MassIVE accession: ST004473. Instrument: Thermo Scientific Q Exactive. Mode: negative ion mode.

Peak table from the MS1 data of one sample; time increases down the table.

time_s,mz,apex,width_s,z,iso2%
525,457.097,6.4e4,17,-,-
525,385.108,5.7e4,11,-,-
525,105.979,5.2e4,27,-,-
525,180.066,5.1e4,51,-,-
525,155.108,5.1e4,125,-,-
525,538.193,4.9e4,10,-,-
525,180.030,4.2e4,20,-,-
525,101.040,3.9e4,16,-,-
525,242.221,3.8e4,31,-,-
526,119.050,3.2e5,17,1,-
526,118.066,2.7e5,17,1,-
526,146.046,2.6e5,10,-,-
526,134.865,2.6e5,31,-,-
526,125.899,2.0e5,21,-,-
526,102.020,1.0e5,21,-,-
526,238.040,9.4e4,24,-,-
526,344.026,5.5e4,20,-,-
526,202.991,5.4e4,13,-,-
526,191.034,5.1e4,17,-,-
526,262.023,5.0e4,10,-,-
526,588.219,4.9e4,11,-,-
526,213.015,4.8e4,28,-,-
526,160.936,4.6e4,15,-,-
526,162.056,4.2e4,31,-,-
526,125.036,4.1e4,115,-,-
526,97.029,3.8e4,117,-,-
528,132.868,4.0e5,42,-,-
528,135.971,1.5e5,33,-,-
528,203.176,9.6e4,13,-,-
528,127.897,8.7e4,23,-,-
528,146.989,8.1e4,7,-,-
528,147.103,7.0e4,10,-,-
528,172.142,6.4e4,33,-,-
528,148.952,5.2e4,115,-,-
528,219.007,4.8e4,51,-,-
528,327.995,4.1e4,23,-,-
528,216.900,4.1e4,41,-,-
528,116.043,4.1e4,23,-,-
529,582.199,1.6e5,11,1,-
529,145.050,8.1e4,17,-,-
529,155.071,5.7e4,40,-,-
529,117.929,4.2e4,41,-,-
530,130.051,2.4e5,20,-,-
530,189.070,1.3e5,8,-,-
530,233.057,9.0e4,13,-,-
530,114.020,8.6e4,226,-,-
530,352.039,5.8e4,26,-,-
530,343.032,4.9e4,17,-,-
530,376.000,4.8e4,14,-,-
530,197.020,4.6e4,117,-,-
530,141.056,4.1e4,44,-,-
532,165.143,1.5e5,17,-,-
532,89.051,4.2e4,28,-,-
532,217.105,4.1e4,23,-,-
533,112.052,3.3e5,27,-,-
533,137.036,2.8e5,13,-,-
533,77.015,1.8e5,98,-,-
533,93.046,1.6e5,11,-,-
533,159.085,1.2e5,52,-,-
535,112.986,2.7e5,120,-,-
535,176.983,6.2e4,7,-,-
535,362.054,5.8e4,17,-,-
536,130.060,1.6e5,120,-,-
536,175.995,4.1e4,16,-,-
536,388.086,4.0e4,23,-,-
538,140.964,1.5e5,16,-,-
538,183.005,1.0e5,120,-,-
538,220.996,8.4e4,54,-,-
538,299.006,7.0e4,50,-,-
538,165.143,5.4e4,9,-,-
538,283.029,5.2e4,24,-,-
538,203.030,3.9e4,20,-,-
539,132.982,1.8e5,66,-,-
539,228.932,9.4e4,11,-,-
539,188.939,7.9e4,14,-,-
539,126.020,6.8e4,17,-,-
539,270.942,6.6e4,13,-,-
539,158.989,4.1e4,75,-,-
540,180.926,6.8e4,14,-,-
542,207.077,8.0e4,17,-,-
542,260.083,7.4e4,20,-,-
542,302.099,5.0e4,7,-,-
542,101.981,4.8e4,17,-,-
542,233.064,4.2e4,20,-,-
543,242.078,3.5e5,10,1,-
543,227.202,2.2e5,277,1,-
543,269.249,8.0e4,56,-,-
543,161.036,7.9e4,84,-,-
543,190.051,6.7e4,17,-,-
543,154.062,5.9e4,39,-,-
543,413.102,4.9e4,8,-,-
545,246.066,2.6e5,20,-,-
545,157.087,1.7e5,243,-,-
545,411.107,9.6e4,11,-,-
545,294.094,8.7e4,18,-,-
545,269.212,8.7e4,27,-,-
545,126.056,5.1e4,4,-,-
545,113.036,4.9e4,11,-,-
545,295.166,4.8e4,10,-,-
546,252.083,2.5e5,14,-,-
546,317.148,2.4e5,10,-,-
546,357.109,2.3e5,14,1,-
546,317.102,2.0e5,13,-,-
546,417.322,1.5e5,166,1,-
546,268.122,1.3e5,17,-,-
546,199.055,1.2e5,35,-,-
546,323.156,1.1e5,11,-,-
546,365.167,9.8e4,10,-,-
546,122.022,8.6e4,25,-,-
546,183.102,8.6e4,122,-,-
546,299.138,8.5e4,11,-,-
546,297.243,8.3e4,20,-,-
546,89.926,8.2e4,10,-,-
546,307.047,6.9e4,14,-,-
546,90.933,5.9e4,7,-,-
546,450.192,5.2e4,7,-,-
546,190.026,5.0e4,10,-,-
547,143.071,2.1e5,132,-,-
547,448.196,1.9e5,10,-,-
547,204.055,1.8e5,17,-,-
547,317.139,1.4e5,11,-,-
547,311.169,1.2e5,17,-,-
547,343.172,1.2e5,13,-,-
547,190.043,1.0e5,15,-,-
547,339.200,8.7e4,8,-,-
547,213.186,8.6e4,149,-,-
547,310.042,6.2e4,7,-,-
547,115.921,5.8e4,8,-,-
547,211.134,5.5e4,15,-,-
547,370.079,5.5e4,7,-,-
547,193.096,5.1e4,7,-,-
547,248.057,4.9e4,13,-,-
547,304.053,4.7e4,7,-,-
549,272.099,4.0e5,18,1,16
549,214.070,2.9e5,18,-,-
549,87.045,2.7e5,7,-,-
549,281.248,2.5e5,48,-,-
549,113.061,1.9e5,20,-,-
549,359.150,1.8e5,10,-,-
549,246.028,1.5e5,15,-,-
549,293.176,1.5e5,45,-,-
549,294.010,6.6e4,7,-,-
549,248.023,6.2e4,8,-,-
549,436.240,6.1e4,6,-,-
549,399.142,5.9e4,11,-,-
549,250.111,5.5e4,8,-,-
549,334.086,5.4e4,7,-,-
549,421.226,5.2e4,11,-,-
550,188.046,2.7e5,20,-,-
550,215.065,2.0e5,22,-,-
550,158.127,1.0e5,128,-,-
550,318.055,8.5e4,15,-,-
550,319.097,7.1e4,14,-,-
550,71.013,7.0e4,6,-,-
550,145.050,7.0e4,20,-,-
550,136.991,6.1e4,42,-,-
550,210.931,4.9e4,6,-,-
550,129.727,4.4e4,17,-,-
552,131.138,2.8e5,7,-,-
552,130.066,2.8e5,7,-,-
552,130.110,1.9e5,8,-,-
552,228.064,1.6e5,17,-,-
552,130.113,9.3e4,10,-,-
552,142.996,7.7e4,45,-,-
552,389.128,7.6e4,15,-,-
552,227.075,5.1e4,11,-,-
552,171.083,5.0e4,21,-,-
552,114.935,4.1e4,20,-,-
553,276.044,1.2e5,18,-,-
553,130.061,1.1e5,24,-,-
553,138.987,1.1e5,17,-,-
553,265.148,9.3e4,22,-,-
553,243.062,7.0e4,11,-,-
553,130.120,6.8e4,14,-,-
553,176.983,6.4e4,7,-,-
553,354.102,5.3e4,8,-,-
553,173.082,5.2e4,47,-,-
553,130.121,4.8e4,17,-,-
553,130.280,4.7e4,6,-,-
554,332.145,3.4e5,32,-,-
554,130.109,2.2e5,15,-,-
554,85.029,1.4e5,20,-,-
554,120.020,7.7e4,17,-,-
554,282.252,6.1e4,10,-,-
554,208.089,4.0e4,21,-,-
554,331.141,3.9e4,25,-,-
556,221.093,7.7e4,13,-,-
556,196.025,4.5e4,6,-,-
556,126.056,4.3e4,10,-,-
556,213.150,4.2e4,82,-,-
557,73.029,4.2e5,28,-,-
557,92.975,7.1e4,85,-,-
557,176.983,7.1e4,6,-,-
557,71.013,6.1e4,8,-,-
557,148.952,5.9e4,136,-,-
557,312.038,4.1e4,10,-,-
559,288.155,4.8e4,14,-,-
559,88.998,4.0e4,48,-,-
559,164.035,3.9e4,20,-,-
560,112.986,2.7e5,140,-,-
